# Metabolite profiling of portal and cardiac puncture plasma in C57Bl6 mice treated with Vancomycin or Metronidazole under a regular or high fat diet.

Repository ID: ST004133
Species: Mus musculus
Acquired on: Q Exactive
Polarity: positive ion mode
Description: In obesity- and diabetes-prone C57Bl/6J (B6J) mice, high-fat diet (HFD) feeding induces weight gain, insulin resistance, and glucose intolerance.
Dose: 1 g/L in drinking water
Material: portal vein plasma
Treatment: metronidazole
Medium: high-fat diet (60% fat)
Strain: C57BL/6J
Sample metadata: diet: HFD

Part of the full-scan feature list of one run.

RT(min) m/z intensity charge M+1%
1.66 225.184 2.9e5 - -
1.66 602.386 2.9e5 - -
1.66 736.468 2.8e5 - -
1.66 415.279 2.6e5 - -
1.66 359.277 2.5e5 - -
1.66 746.463 2.4e5 - -
1.67 646.375 3.7e5 1 39
1.67 249.111 3.5e5 - -
1.67 588.370 2.8e5 - -
1.67 581.362 2.7e5 - -
1.67 567.346 2.5e5 - -
1.67 720.447 1.8e6 1 41
1.67 666.613 1.4e6 1 57
1.67 634.375 1.3e6 1 32
1.67 662.442 6.5e5 - -
1.67 455.297 6.3e5 1 31
1.67 437.191 5.4e5 - -
1.67 460.267 3.7e5 - -
1.67 135.116 3.0e5 - -
1.67 574.355 2.5e5 - -
1.67 459.292 2.9e6 - -
1.67 545.366 1.4e6 - -
1.67 735.466 9.3e5 - -
1.67 441.282 8.4e5 1 22
1.67 662.477 6.0e5 1 33
1.67 223.987 4.9e5 - -
1.67 161.132 3.8e5 - -
1.67 175.147 3.0e5 - -
1.67 606.380 2.8e5 - -
1.67 121.100 2.5e5 - -
1.67 649.467 2.2e5 - -
1.68 620.359 7.0e5 1 32
1.68 502.241 6.0e5 1 25
1.68 147.116 2.4e5 - -
1.68 467.259 1.0e6 1 29
1.68 639.402 5.8e5 1 30
1.68 418.240 3.4e5 - -
1.68 243.209 2.7e5 - -
1.69 553.332 3.3e6 1 30
1.69 391.282 1.9e6 1 25
1.69 373.271 8.9e5 - -
1.69 527.354 7.2e5 1 32
1.69 432.292 5.9e5 1 31
1.69 648.463 5.4e5 - -
1.69 599.410 5.2e5 1 36
1.69 453.164 4.0e5 - -
1.69 632.359 3.5e5 - -
1.69 569.305 3.4e5 - -
1.69 574.391 3.2e5 1 54
1.69 165.090 2.8e5 - -
1.69 446.250 2.7e5 - -
1.69 299.147 2.6e5 - -
1.69 706.431 1.1e6 1 34
1.69 120.088 7.6e5 - -
1.69 606.345 5.6e5 - -
1.69 251.126 3.5e5 - -
1.69 354.261 3.3e5 - -
1.69 355.261 2.5e5 - -
1.69 137.092 2.2e5 - -
1.70 499.323 2.9e6 1 36
1.70 418.276 1.3e6 1 23
1.70 539.316 6.8e5 1 41
1.70 621.435 5.1e5 - -
1.70 592.329 4.1e5 - -
1.70 398.201 3.4e5 - -
1.70 560.339 2.9e5 - -
1.70 327.251 2.4e5 - -
1.70 413.250 2.0e6 1 29
1.70 353.245 2.0e6 1 26
1.70 317.193 1.7e6 1 19
1.70 334.220 1.6e6 1 25
1.70 646.535 7.4e5 1 60
1.70 547.364 5.0e5 - -
1.70 444.292 3.7e5 - -
1.70 620.395 3.4e5 - -
1.70 478.202 2.9e5 - -
1.71 692.415 8.6e5 1 40
1.71 678.400 7.8e5 - -
1.71 320.204 4.9e5 - -
1.71 617.422 3.9e5 - -
1.71 458.271 2.1e6 - -
1.71 345.261 3.5e5 - -
1.71 180.101 2.5e5 - -
1.71 620.431 1.4e6 - -
1.71 277.126 1.3e6 - -
1.71 348.235 5.2e5 - -
1.71 404.260 5.2e5 - -
1.71 302.230 2.8e5 - -
1.72 571.380 1.8e6 1 31
1.72 431.297 1.7e6 - -
1.72 546.361 1.5e6 - -
1.72 448.324 1.1e6 1 32
1.72 462.200 6.1e5 1 31
1.72 345.225 6.0e5 - -
1.72 483.293 3.3e5 - -
1.72 679.402 2.8e5 - -
1.72 589.391 2.6e5 - -
1.72 399.235 2.8e6 1 26
1.72 511.285 1.6e6 1 37
1.72 465.243 1.1e6 1 30
1.72 671.266 1.1e6 1 36
1.72 611.371 8.2e5 1 40
1.72 459.277 6.6e5 - -
1.72 451.227 4.4e5 - -
1.72 203.090 3.8e5 - -
1.72 289.162 3.7e5 - -
1.72 157.049 3.3e5 - -
1.72 541.274 3.2e5 - -
1.72 476.215 3.2e5 - -
1.72 243.194 2.8e5 - -
1.72 130.084 2.8e5 - -
1.72 439.265 2.5e5 - -
1.73 518.331 2.0e6 1 25
1.73 592.402 1.9e6 1 39
1.73 385.219 1.7e6 1 23
1.73 648.624 1.4e6 1 51
1.73 331.245 8.8e5 1 25
1.73 430.240 7.8e5 1 36
1.73 415.180 6.0e5 - -
1.73 650.369 5.0e5 - -
1.73 390.245 4.7e5 - -
1.73 664.385 3.7e5 - -
1.73 439.228 3.7e5 - -
1.73 557.364 3.3e5 - -
1.73 219.194 2.7e5 - -
1.73 369.180 2.3e5 - -
1.73 317.230 2.4e6 - -
1.73 306.189 1.1e6 - -
1.73 415.186 5.5e5 - -
1.73 115.832 3.5e5 - -
1.73 425.212 3.4e5 - -
1.73 469.276 2.7e5 - -
1.73 119.081 2.4e5 - -
1.73 209.153 2.2e5 - -
1.74 497.269 2.3e6 1 30
1.74 371.204 9.8e5 1 27
1.74 399.271 8.8e5 - -
1.74 274.199 8.6e5 - -
1.74 238.178 7.8e5 - -
1.74 411.234 6.4e5 - -
1.74 273.215 4.7e5 - -
1.74 630.613 4.0e5 - -
1.74 147.080 2.6e5 - -
1.74 119.081 2.5e5 - -
1.74 256.189 3.1e6 - -
1.74 360.235 3.0e6 - -
1.74 420.293 1.6e6 1 28
1.74 299.219 1.4e6 1 19
1.74 385.256 1.2e6 1 20
1.74 622.608 9.9e5 - -
1.74 313.235 6.6e5 - -
1.74 129.090 5.1e5 - -
1.74 620.592 3.8e5 - -
1.74 455.261 3.8e5 - -
1.74 376.203 2.8e5 - -
1.75 267.170 2.1e6 1 14
1.75 403.266 1.3e6 - -
1.75 543.350 1.1e6 1 32
1.75 425.250 7.0e5 - -
1.75 318.233 5.4e5 - -
1.75 242.174 4.9e5 - -
1.75 385.292 4.0e5 - -
1.75 383.203 3.6e5 - -
1.75 357.188 3.6e5 - -
1.75 101.059 3.4e5 - -
1.75 120.044 3.1e5 - -
1.75 406.277 2.0e6 - -
1.75 246.168 5.7e5 - -
1.75 217.142 4.9e5 - -
1.75 657.250 4.8e5 - -
1.75 260.184 4.6e5 - -
1.75 287.220 4.5e5 - -
1.75 597.266 4.4e5 - -
1.75 124.111 4.2e5 - -
1.75 103.800 3.6e5 - -
1.75 211.108 3.3e5 - -
1.75 604.598 3.0e5 - -
1.75 267.194 2.7e5 - -
1.75 288.215 2.7e5 - -
1.75 402.245 2.4e5 - -
1.75 269.209 2.4e5 - -
1.75 195.137 2.3e5 - -
1.75 792.503 2.2e5 - -
1.75 392.225 3.3e6 1 23
1.75 389.287 2.5e6 1 19
1.75 432.189 2.2e6 1 35
1.75 375.199 1.9e6 - -
1.75 371.240 1.8e6 1 26
1.75 564.370 1.3e6 1 32
1.75 389.250 1.2e6 - -
1.75 346.220 1.2e6 1 26
1.75 490.298 1.1e6 1 37
1.75 282.140 9.9e5 - -
1.75 462.275 7.7e5 1 29
1.75 361.238 6.0e5 - -
1.75 583.341 4.8e5 - -
1.75 152.106 4.8e5 - -
1.75 253.178 4.8e5 - -
1.75 636.624 2.6e5 - -
1.76 371.276 2.2e6 - -
